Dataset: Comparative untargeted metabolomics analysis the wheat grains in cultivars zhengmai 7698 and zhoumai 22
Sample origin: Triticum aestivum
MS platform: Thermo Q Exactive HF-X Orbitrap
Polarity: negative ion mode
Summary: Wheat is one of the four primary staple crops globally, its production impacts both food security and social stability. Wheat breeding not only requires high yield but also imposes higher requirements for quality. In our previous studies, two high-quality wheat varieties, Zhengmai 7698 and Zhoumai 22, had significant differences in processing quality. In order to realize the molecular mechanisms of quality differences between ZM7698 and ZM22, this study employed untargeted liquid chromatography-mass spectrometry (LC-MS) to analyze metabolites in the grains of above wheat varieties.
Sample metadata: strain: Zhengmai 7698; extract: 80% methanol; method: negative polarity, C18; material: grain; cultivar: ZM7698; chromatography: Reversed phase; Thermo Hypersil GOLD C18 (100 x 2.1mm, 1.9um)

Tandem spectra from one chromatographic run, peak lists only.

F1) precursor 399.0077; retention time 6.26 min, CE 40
strong (>30%): 399.0040 353.2312 331.2494
medium (5-30%): 379.0016 359.0007 338.9952 318.9875 313.2434 300.9754 299.0005 290.9915 288.9933 272.9998 271.0027 266.9898 255.0084 252.9888 250.9969 240.9923 234.9985 228.9925 216.9919 214.9916 211.0008 202.9955 193.0854 178.9945
weak (<5%): 262.9960

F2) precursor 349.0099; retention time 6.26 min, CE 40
strong (>30%): 328.9923 308.9970 288.9956 268.9889 240.9884 233.1155
medium (5-30%): 300.9986 280.9893 278.9889 273.0021 264.9935 261.0002 252.9884 251.1308 249.0014 244.9865 238.9967 221.0062 216.9890 214.9953 205.0116 202.9928 194.9897 185.0044 178.9945 166.9940 165.1295 116.9960

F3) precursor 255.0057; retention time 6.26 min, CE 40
strong (>30%): 235.0010 214.9924 194.9872 166.9939 92.9945
medium (5-30%): 226.9922 215.0120 207.0075 206.9895 205.0100 204.9910 195.0074 190.9937 186.9984 185.0043 178.9917 167.0121 164.9971 140.9949 128.9943 116.9949 68.9947
weak (<5%): 223.0008 186.9404 170.9888 156.9913 142.9924

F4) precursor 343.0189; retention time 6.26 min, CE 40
strong (>30%): 322.9902 302.9918 283.0045 262.9925
medium (5-30%): 314.9926 294.9863 274.9976 266.9846 256.9830 254.9889 252.9885 242.9862 234.9998 228.9892 226.9919 216.9888 214.9921 209.1206 201.1122 192.9909 190.9942 178.9922 140.9961 128.9969 118.9927 112.9844 92.9946 68.9945

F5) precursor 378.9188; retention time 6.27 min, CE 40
strong (>30%): 174.9555 146.9603
medium (5-30%): 359.0020 338.9957 318.9883 299.0007 290.9919 252.9892 250.9928 242.9436 217.1382 118.9654
weak (<5%): 271.0034 240.9885 202.9951 112.9859

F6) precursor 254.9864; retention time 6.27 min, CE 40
strong (>30%): 254.9903 214.9927
medium (5-30%): 235.0011 216.1486 206.9875 194.9895 178.9925 166.9920 92.9947
weak (<5%): 226.9936 207.0053 205.0111 204.9913 199.0010 195.0077 190.9951 187.0201 187.0012 185.0045 176.9975 167.0119 164.9959 140.9947 128.9950 116.9945 68.9946

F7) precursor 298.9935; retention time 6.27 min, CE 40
strong (>30%): 298.9967 282.9951 278.9909 238.9929
medium (5-30%): 279.0240 266.9637 259.0005 250.9920 248.9960 232.9838 231.0101 230.9894 228.9923 218.9865 217.1794 214.9929 210.9992 204.9889 202.9924 190.9921 182.9867 166.9940 150.9879 116.9947 92.9946
weak (<5%): 223.0011 152.9693 140.9965

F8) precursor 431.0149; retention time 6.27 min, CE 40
strong (>30%): 431.0114 411.0067 390.9957 350.9958 214.9485
medium (5-30%): 370.9980 330.9928 326.9925 310.9958 307.0218 306.9867 302.9927 278.9869 267.0091 264.9935 252.9929 247.0022 240.9929 238.9959 228.9924 226.9961 226.9703 218.9902 202.9946 190.9946 187.1000 158.9796 125.0978

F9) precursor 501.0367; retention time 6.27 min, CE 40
strong (>30%): 99.0440 57.0334
medium (5-30%): 357.2654 317.0064 296.9994 279.2369 276.9927 213.8622 213.8249 101.0232 59.0127
weak (<5%): 301.0009 290.9890

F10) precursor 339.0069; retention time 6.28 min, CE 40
strong (>30%): 324.0641 318.9934 298.9921 290.9916 281.0457 278.9915 250.9933 202.9920
medium (5-30%): 309.0413 279.0179 271.0016 259.0021 254.9896 252.9933 248.9958 238.9923 232.9874 230.9859 222.9995 214.9954 204.9914 182.9892 170.9876 154.9915 116.9948 112.9858 92.9947 68.9945

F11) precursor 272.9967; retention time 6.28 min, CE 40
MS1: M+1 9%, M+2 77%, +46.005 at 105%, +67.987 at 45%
strong (>30%): 272.9953 252.9934 232.9869
medium (5-30%): 253.0191 244.9828 233.0073 224.9954 222.9986 216.9886 215.9012 212.9993 206.9898 205.0100 204.9916 202.9932 185.0020 178.9916 166.9920 164.9976 140.9946 116.9946
weak (<5%): 192.9919 187.0009 182.9892 176.9981 169.0093 154.9939 92.9953

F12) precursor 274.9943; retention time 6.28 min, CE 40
strong (>30%): 254.9904 235.0029 226.9925 214.9951
medium (5-30%): 255.0190 247.0027 234.9825 231.1397 215.0141 207.0066 206.9896 204.9914 199.0010 190.9946 187.0012 178.9919 164.9974 158.9884 140.9948 130.9934 92.9946 68.9951
weak (<5%): 205.0096 195.0082 194.9895 188.9986 166.9938 108.9907

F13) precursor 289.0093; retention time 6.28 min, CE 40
strong (>30%): 268.9885 248.9961 240.9884 228.9883 200.9968
medium (5-30%): 269.0141 245.1946 238.9924 229.0080 221.0816 221.0057 218.9906 215.2253 215.1986 209.0023 204.9914 202.9924 188.9968 182.9892 180.9922 178.9947 174.9578 173.0040 154.9938 123.0820 116.9959 108.9910 92.9956

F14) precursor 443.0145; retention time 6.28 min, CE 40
strong (>30%): 443.0099 423.0102 403.0015 382.9932 342.9903 214.7809 214.7549 102.9556
medium (5-30%): 375.2754 374.2660 362.9970 334.9996 326.9925 314.9941 301.0005 298.9998 295.0037 290.9915 264.9931 250.9957 240.9913 238.9930 238.9348 228.9909 202.9945 187.0030 116.9957 112.9857

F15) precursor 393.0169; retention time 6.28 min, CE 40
strong (>30%): 373.0013 352.9940 332.9962 325.2041 312.9966 292.9895 264.9940 240.9931
medium (5-30%): 347.1860 324.9957 306.9879 304.9917 302.9919 288.9941 284.9996 276.9948 266.9917 256.9878 228.9931 226.9963 218.9901 216.9926 214.7797 204.9919 190.9949 178.9946 112.9856 92.9953

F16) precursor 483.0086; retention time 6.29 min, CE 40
strong (>30%): 483.0150 463.0055 358.9906 338.9915 319.0214 318.9855 300.9908 299.0146 290.9844 279.0097 238.9952 215.8995
medium (5-30%): 443.0153 422.9927 402.9966 369.1992 362.9899 339.0299 331.0022 272.9982 268.9848 259.0010 240.9910 229.0122 226.9949 222.9991 180.9913 112.9856

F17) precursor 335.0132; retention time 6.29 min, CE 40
strong (>30%): 314.9936 294.9865 274.9927 266.9904 228.9889 226.9924
medium (5-30%): 306.9810 301.0089 286.9994 264.9934 254.9915 248.9968 247.0004 244.9844 240.9935 231.0083 218.9871 216.9896 210.9997 204.9904 190.9923 178.9920 170.9877 140.9964 132.9909 116.9960 92.9955 68.9951

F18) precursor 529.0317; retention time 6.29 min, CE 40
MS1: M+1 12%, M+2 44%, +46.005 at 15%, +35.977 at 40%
strong (>30%): 509.0155 469.0060 415.2088 405.0154 385.0117 365.0030 360.9897 345.0007 324.9952 316.9951 304.9871 300.9888 296.9977 276.9927 268.9848 238.9935 226.9946 213.7742 116.9962 112.9854 92.9956 64.9695
medium (5-30%): 178.0959 60.0590 60.0056

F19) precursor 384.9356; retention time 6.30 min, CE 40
strong (>30%): 112.9846
medium (5-30%): 364.9973 344.9963 324.9982 278.9848 276.9940 267.1970 248.9604 240.9883 215.2651 180.9726
weak (<5%): 304.9904 293.1747 249.1101

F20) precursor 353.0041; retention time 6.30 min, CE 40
strong (>30%): 332.9966 312.9969 292.9905 284.9983 266.9908 264.9938 248.9958 228.9880 226.9924 216.9886 193.0842 178.9927
medium (5-30%): 351.2201 304.9915 273.0017 269.0066 252.9942 247.0030 244.9875 224.9999 206.9899 204.9919 197.0045 148.9575 128.9968 116.9961 96.9599 92.9955

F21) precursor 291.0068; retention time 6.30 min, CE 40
strong (>30%): 271.0076 270.9829 250.9928 240.9888 230.9856 222.9994 204.9889 202.9921 154.9917
medium (5-30%): 242.9897 231.0082 220.9864 217.9341 214.9951 211.0017 207.0063 200.9984 194.9890 186.9983 183.0075 175.0002 166.9912 164.9948 140.9963 116.9945 112.9857 108.9906 92.9947

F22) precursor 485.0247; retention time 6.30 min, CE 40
strong (>30%): 213.9727
medium (5-30%): 464.9965 445.0064 425.0003 404.9886 396.9963 361.0085 358.9901 340.9904 320.9978 301.0050 290.9882 288.9940 272.9970 266.9890 252.9913 242.9884 240.9905 216.9918 214.9948 192.9908 182.9884 164.9977 152.9962 146.9879 112.9854 94.9943 92.9950

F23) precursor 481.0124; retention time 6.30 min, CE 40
strong (>30%): 481.0143 461.0131 441.0082 420.9949 380.9976 337.0090 317.0055 301.0030 296.9991 240.9917
medium (5-30%): 400.9919 377.0228 361.0007 357.0191 352.9874 340.9887 328.9878 310.9967 290.9890 288.9951 276.9914 268.9854 238.9957 202.9930 178.9934 116.9952 112.9853 92.9957

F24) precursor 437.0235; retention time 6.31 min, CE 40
strong (>30%): 417.0085 396.9943 376.9967 356.9952 336.9898 333.0188 313.0112 300.9935 293.0034 290.9904 288.9883 272.9947 252.9890
medium (5-30%): 332.9788 328.9875 326.9913 316.9907 308.9965 266.9892 264.9922 248.9997 240.9903 228.9909 223.0005 216.9909 214.9935 164.9280 154.9935

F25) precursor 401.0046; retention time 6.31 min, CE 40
strong (>30%): 401.0057 381.0030 360.9990 340.9919 300.9974 228.9887
medium (5-30%): 333.2585 333.0026 332.2531 320.9958 314.9929 312.9966 296.9958 292.9899 290.9851 280.9891 276.9896 266.9909 264.9941 256.9839 252.9934 248.9992 237.0193 226.9958 216.9921 197.0039 178.9940 140.9963

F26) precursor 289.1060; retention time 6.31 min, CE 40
strong (>30%): 289.1065 243.1003 240.9885 228.9929 221.1181
medium (5-30%): 269.0132 268.9883 261.1114 248.9966 229.0103 221.0839 221.0040 215.8059 209.0029 202.9922 200.9963 177.1280 174.9552 149.0965 59.0127
weak (<5%): 221.0945 204.9913 188.9963 173.0035 116.9961

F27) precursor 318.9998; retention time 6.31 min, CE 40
strong (>30%): 298.9930 278.9909 238.9928 232.9837 204.9891
medium (5-30%): 290.9860 270.9851 259.0017 254.9856 252.9924 250.9924 248.9972 240.9928 230.9894 228.9881 223.0009 218.9865 214.9815 210.9987 202.9927 190.9924 182.9881 170.9886 166.9943 154.9916 116.9947 112.9845 92.9947

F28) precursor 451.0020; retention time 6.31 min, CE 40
strong (>30%): 450.9994 431.0057 411.0027 326.9863 306.9849 287.0142 267.0092 246.9979
medium (5-30%): 390.9933 370.9933 367.0050 350.9929 346.9989 342.9856 327.0302 314.9919 310.9965 307.0206 302.9911 301.0052 278.9843 240.9900 228.9911 226.9922 190.9942 178.9940 128.9960 92.9956

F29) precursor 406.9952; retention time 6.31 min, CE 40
strong (>30%): 387.0013 366.9952 346.9886 326.9939 307.0030 290.9911 216.8314 92.9956
medium (5-30%): 338.9925 318.9874 302.9926 300.9870 286.9954 280.9866 276.9917 259.0026 252.9928 240.9931 238.9935 216.9904 214.9939 204.9904 202.9941 190.9948 180.9910 116.9960 112.9852 68.9950

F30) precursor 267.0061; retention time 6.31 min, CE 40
strong (>30%): 247.0004 226.9927 216.9892 206.9872 178.9921 116.9946
medium (5-30%): 238.9965 221.1190 219.0049 218.9859 207.0079 199.1338 198.9988 197.0033 190.9927 180.9915 176.9956 161.0031 159.0054 154.9931 152.9965 140.9949 130.9932 128.9965 92.9956
weak (<5%): 187.0023 156.9921 108.9908
